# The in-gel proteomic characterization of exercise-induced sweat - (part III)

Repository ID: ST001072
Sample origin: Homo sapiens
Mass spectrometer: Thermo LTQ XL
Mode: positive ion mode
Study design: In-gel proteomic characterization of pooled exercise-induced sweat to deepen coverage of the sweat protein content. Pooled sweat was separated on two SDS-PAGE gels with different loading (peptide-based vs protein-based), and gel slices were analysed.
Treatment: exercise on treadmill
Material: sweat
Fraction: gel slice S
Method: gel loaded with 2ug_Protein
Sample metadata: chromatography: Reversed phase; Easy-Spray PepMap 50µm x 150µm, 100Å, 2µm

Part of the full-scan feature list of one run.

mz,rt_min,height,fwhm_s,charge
964.330,57.66,1.0e4,45,-
803.610,57.66,9.8e3,37,-
806.781,57.66,3.3e3,28,-
808.447,57.80,3.2e3,40,3
440.266,57.94,1.4e4,55,-
351.261,57.94,1.0e4,33,-
381.224,58.21,1.0e4,38,-
353.247,58.21,7.8e3,37,-
389.267,58.21,3.4e3,60,-
369.225,58.31,1.4e4,43,-
427.116,58.31,5.1e3,35,-
367.209,58.31,4.8e3,44,-
409.255,58.43,1.3e4,21,-
353.268,58.43,8.7e3,35,-
401.215,58.43,6.9e3,21,-
395.241,58.55,6.6e3,43,-
355.283,58.67,1.3e4,37,-
415.231,58.67,8.9e3,29,-
404.300,58.67,4.4e3,38,-
413.195,58.67,3.7e3,22,-
531.142,58.92,1.2e4,56,-
367.245,58.92,1.0e4,25,-
840.567,59.06,2.3e3,50,-
603.408,59.20,5.3e3,25,-
735.485,59.20,5.0e3,34,-
677.405,59.20,2.3e3,25,-
912.628,59.34,1.2e4,25,-
390.320,59.34,1.1e4,25,-
373.294,59.34,1.1e4,25,-
964.711,59.48,8.7e3,25,1
722.502,59.48,8.7e3,25,1
766.528,59.48,8.0e3,25,-
678.476,59.48,7.9e3,25,-
810.554,59.48,6.5e3,42,-
634.450,59.48,6.1e3,25,-
661.448,59.48,5.7e3,50,1
705.475,59.48,5.3e3,25,-
749.501,59.48,4.8e3,25,-
743.431,59.48,1.9e3,25,-
768.536,59.48,1.1e3,51,-
927.605,59.48,1.1e3,51,-
794.524,59.62,1.3e4,51,-
838.551,59.62,6.4e3,59,-
934.664,59.62,5.7e3,25,-
940.623,59.62,5.0e3,34,-
463.301,59.62,4.6e3,43,-
706.473,59.62,4.6e3,34,-
843.504,59.62,3.9e3,25,-
508.330,59.62,3.2e3,25,-
419.275,59.62,2.4e3,51,-
375.249,59.62,1.3e3,51,-
605.421,59.76,1.2e4,51,-
1052.755,59.91,5.2e3,34,-
619.437,59.91,1.4e3,51,-
639.627,60.05,8.2e3,34,1
878.639,60.05,3.3e3,26,-
818.581,60.05,2.9e3,33,-
834.613,60.05,1.5e3,34,-
1152.818,60.05,1.4e3,34,-
1094.776,60.05,1.0e3,34,-
371.162,60.19,1.1e4,41,-
619.525,60.19,1.1e4,33,1
647.557,60.19,9.5e3,33,1
398.240,60.19,6.4e3,42,1
642.601,60.19,5.2e3,33,-
746.561,60.19,4.8e3,25,-
383.294,60.19,4.5e3,33,-
712.249,60.19,4.3e3,33,-
702.534,60.19,3.7e3,33,-
614.570,60.19,3.7e3,25,-
441.296,60.19,3.5e3,41,-
607.173,60.19,3.2e3,41,1
790.587,60.19,3.1e3,33,-
395.257,60.19,3.0e3,49,-
411.122,60.19,2.5e3,49,-
365.284,60.19,2.5e3,66,-
664.462,60.19,2.5e3,33,-
862.607,60.19,2.4e3,33,-
407.300,60.19,2.4e3,33,-
708.488,60.19,2.2e3,49,-
379.263,60.19,2.2e3,49,-
811.559,60.19,2.2e3,41,-
419.314,60.19,2.1e3,33,-
429.262,60.19,1.9e3,41,-
409.291,60.19,1.8e3,34,-
369.224,60.19,1.7e3,41,-
372.099,60.33,8.6e3,33,-
373.097,60.33,7.1e3,33,-
397.273,60.33,6.2e3,41,-
423.240,60.33,4.9e3,41,-
531.142,60.33,3.3e3,33,-
1073.305,60.33,2.4e3,33,-
620.435,60.33,1.7e3,41,-
487.152,60.33,1.4e3,33,-
401.166,60.60,4.8e3,24,-
383.155,60.60,4.5e3,40,-
831.759,60.60,3.2e3,74,-
832.093,60.60,2.4e3,57,-
929.983,60.99,1.3e4,25,3
1115.778,60.99,1.3e4,32,1
1109.974,60.99,1.2e4,25,-
1390.471,60.99,1.1e4,32,2
924.813,60.99,1.1e4,25,-
1120.570,60.99,9.1e3,32,-
925.147,60.99,7.5e3,42,-
1394.719,60.99,6.0e3,32,2
353.266,60.99,4.6e3,41,-
831.423,60.99,2.0e3,49,-
712.248,61.13,5.2e3,25,-
413.265,61.13,3.6e3,101,-
523.111,61.13,1.2e3,40,-
393.297,61.41,8.4e3,96,1
689.525,61.41,7.4e3,21,-
651.143,61.41,2.0e3,69,-
419.993,61.55,1.4e3,31,-
368.991,61.68,1.3e3,13,-
1037.198,61.72,4.6e3,13,-
1166.600,61.72,3.0e3,24,-
376.898,61.72,2.2e3,95,-
1166.849,61.77,3.5e3,27,-
1167.098,61.83,2.3e3,20,-
1036.977,61.86,3.1e3,35,-
367.992,61.86,3.0e3,96,-
382.043,61.86,1.6e3,25,-
685.203,62.28,8.1e2,46,-
637.091,62.28,6.1e2,27,-
371.943,62.51,9.8e2,26,-
381.409,62.51,8.8e2,42,-
433.081,62.57,8.0e2,40,-
353.242,62.57,6.8e2,29,-
402.980,62.68,7.7e2,28,-
595.151,62.68,7.2e2,42,-
375.852,62.68,5.3e2,18,-
374.903,62.74,8.5e2,44,-
375.077,62.74,8.0e2,26,-
1521.764,62.74,5.8e2,19,-
965.250,62.79,9.9e2,47,-
374.831,62.89,1.0e3,66,-
637.092,62.96,1.1e3,15,-
681.227,62.96,1.1e3,48,-
367.393,62.98,7.9e2,36,-
361.813,63.00,7.5e2,39,-
419.315,63.03,7.2e2,29,-
360.806,63.05,9.2e2,38,-
353.377,63.05,6.9e2,48,-
431.067,63.07,9.5e2,33,-
353.242,63.07,8.2e2,38,-
374.096,63.13,8.1e2,14,-
356.774,63.26,8.0e2,17,-
433.080,63.37,8.8e2,31,-
380.847,63.37,6.7e2,31,-
357.827,63.43,5.8e2,31,-
